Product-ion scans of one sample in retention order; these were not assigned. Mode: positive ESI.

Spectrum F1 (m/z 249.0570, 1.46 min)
{"peakList": [[98.098, 9], [109.070, 5], [122.089, 6], [124.004, 6], [130.062, 10], [130.069, 10], [131.092, 7], [132.043, 5], [132.065, 8], [134.059, 6], [140.008, 5], [140.048, 8], [148.084, 7], [158.075, 12], [159.052, 5], [160.113, 5], [165.021, 6], [166.951, 4], [167.061, 39], [167.071, 18], [176.086, 7], [185.073, 100], [186.081, 19], [202.998, 5], [203.076, 16], [203.090, 9], [213.078, 13], [232.159, 9]]}

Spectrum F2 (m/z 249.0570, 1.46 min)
{"peakList": [[83.094, 5], [93.981, 4], [101.061, 6], [101.087, 19], [102.045, 4], [115.055, 4], [116.105, 8], [130.070, 11], [131.061, 17], [132.043, 13], [140.029, 5], [140.052, 8], [157.081, 8], [159.057, 10], [160.033, 5], [167.060, 14], [167.074, 23], [168.069, 5], [174.072, 5], [175.109, 11], [176.837, 4], [185.064, 38], [185.073, 100], [186.072, 15], [186.082, 5], [203.073, 6], [203.082, 21], [203.090, 12]]}

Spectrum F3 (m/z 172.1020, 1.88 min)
{"peakList": [[67.935, 11], [70.064, 12], [82.059, 11], [84.959, 13], [88.953, 13], [89.936, 14], [89.943, 24], [90.908, 24], [94.063, 11], [96.073, 19], [96.085, 43], [96.089, 17], [97.083, 15], [98.104, 15], [103.056, 11], [112.082, 12], [113.078, 14], [113.090, 25], [114.092, 100], [115.090, 12], [115.097, 12], [126.095, 16], [128.047, 13], [129.040, 14], [130.065, 12], [131.059, 16], [155.085, 13], [157.090, 11]]}

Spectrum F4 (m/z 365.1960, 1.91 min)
{"peakList": [[111.044, 10], [120.078, 14], [123.044, 6], [127.087, 10], [131.086, 7], [138.052, 7], [141.093, 6], [142.095, 7], [142.111, 7], [146.094, 7], [148.994, 6], [181.141, 6], [182.127, 25], [182.141, 92], [200.144, 100], [200.159, 31], [201.146, 15], [215.135, 8], [223.000, 9], [223.144, 10], [226.062, 7], [226.145, 10], [227.074, 10], [243.851, 10], [288.062, 6], [289.166, 7], [301.194, 9], [322.171, 10]]}

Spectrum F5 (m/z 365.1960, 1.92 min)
{"peakList": [[97.034, 7], [97.082, 4], [105.037, 5], [120.080, 14], [120.087, 5], [140.079, 8], [142.105, 38], [149.059, 4], [160.074, 5], [164.072, 4], [166.085, 5], [166.096, 6], [181.041, 5], [181.105, 8], [182.134, 28], [182.143, 31], [183.137, 4], [183.143, 5], [192.080, 4], [199.073, 4], [199.144, 4], [199.154, 11], [200.147, 100], [274.106, 5], [305.087, 4], [308.187, 4], [320.093, 5], [347.203, 4]]}

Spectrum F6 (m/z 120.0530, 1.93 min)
{"peakList": [[51.023, 1], [65.038, 1], [77.039, 100], [78.043, 5], [91.055, 42], [92.059, 2], [93.070, 1], [102.047, 9], [103.055, 79], [104.057, 6], [118.065, 6]]}

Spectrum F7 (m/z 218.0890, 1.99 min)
{"peakList": [[75.031, 5], [84.968, 7], [95.083, 6], [101.044, 6], [102.931, 10], [104.045, 5], [106.067, 13], [115.965, 6], [118.922, 14], [121.087, 5], [124.900, 5], [128.051, 13], [131.049, 7], [136.929, 5], [142.076, 5], [144.078, 16], [145.079, 100], [147.075, 6], [158.096, 15], [158.105, 5], [159.102, 20], [159.113, 11], [160.077, 5], [172.042, 13], [172.098, 7], [174.059, 13], [174.121, 6], [190.093, 6]]}

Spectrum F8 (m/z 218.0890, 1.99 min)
{"peakList": [[68.047, 6], [74.021, 4], [80.057, 13], [101.047, 5], [118.923, 14], [119.033, 6], [128.050, 8], [130.069, 12], [131.062, 4], [136.936, 5], [141.005, 8], [141.012, 32], [144.071, 5], [144.078, 5], [145.075, 100], [149.106, 5], [155.038, 6], [158.069, 5], [158.098, 23], [159.103, 11], [159.108, 29], [161.114, 6], [172.040, 5], [172.066, 6], [174.133, 10], [174.144, 5], [189.071, 7], [201.049, 8]]}

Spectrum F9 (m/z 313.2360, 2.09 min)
{"peakList": [[83.054, 16], [110.070, 7], [112.045, 15], [114.127, 100], [114.132, 34], [115.133, 15], [130.049, 11], [130.065, 12], [130.115, 14], [135.050, 11], [135.055, 7], [155.129, 8], [163.085, 11], [164.024, 17], [166.069, 14], [174.156, 14], [180.068, 9], [187.111, 7], [196.050, 11], [199.086, 8], [204.976, 7], [222.160, 10], [225.113, 18], [226.087, 15], [226.133, 11], [241.098, 32], [242.107, 9], [250.169, 11]]}

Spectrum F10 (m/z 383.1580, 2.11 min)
{"peakList": [[122.101, 9], [124.078, 14], [126.957, 15], [131.022, 8], [140.047, 9], [152.052, 100], [154.050, 9], [158.096, 9], [169.092, 19], [179.081, 15], [185.107, 19], [191.093, 13], [197.059, 14], [197.975, 11], [198.097, 8], [214.148, 30], [214.156, 11], [222.121, 8], [222.129, 12], [232.153, 10], [232.162, 20], [233.090, 14], [265.115, 8], [266.193, 13], [272.864, 8], [276.975, 11], [320.201, 9], [337.173, 10]]}

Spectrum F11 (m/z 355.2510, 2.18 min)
{"peakList": [[74.062, 16], [81.071, 6], [83.052, 9], [97.104, 8], [104.107, 11], [118.080, 6], [118.967, 18], [122.094, 7], [136.978, 16], [140.015, 6], [143.959, 8], [156.141, 100], [156.155, 14], [178.116, 6], [180.074, 6], [185.070, 12], [198.936, 12], [204.100, 10], [220.177, 7], [223.024, 7], [226.865, 6], [238.112, 8], [241.080, 6], [254.863, 10], [274.141, 11], [293.085, 6], [309.102, 7], [338.176, 12]]}

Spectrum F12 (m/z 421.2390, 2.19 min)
{"peakList": [[85.019, 3], [110.994, 6], [120.076, 4], [130.059, 2], [142.087, 2], [154.131, 3], [182.025, 4], [189.094, 4], [206.087, 3], [216.099, 7], [222.130, 100], [223.119, 12], [223.134, 18], [242.140, 3], [246.042, 2], [257.010, 7], [257.101, 3], [258.125, 4], [263.078, 3], [275.032, 2], [303.085, 2], [328.121, 3], [342.230, 3], [343.054, 2], [361.249, 3], [363.047, 3], [388.151, 6], [403.198, 4]]}

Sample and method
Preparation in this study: Root exudates analyzed by UPLC coupled to Xevo G2-XS Q-TOF mass spectrometer in fast DDA mode.
Sample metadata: run type: pooled QC
Data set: CoverCrop RootExudates LCMS/MS DDA
Repository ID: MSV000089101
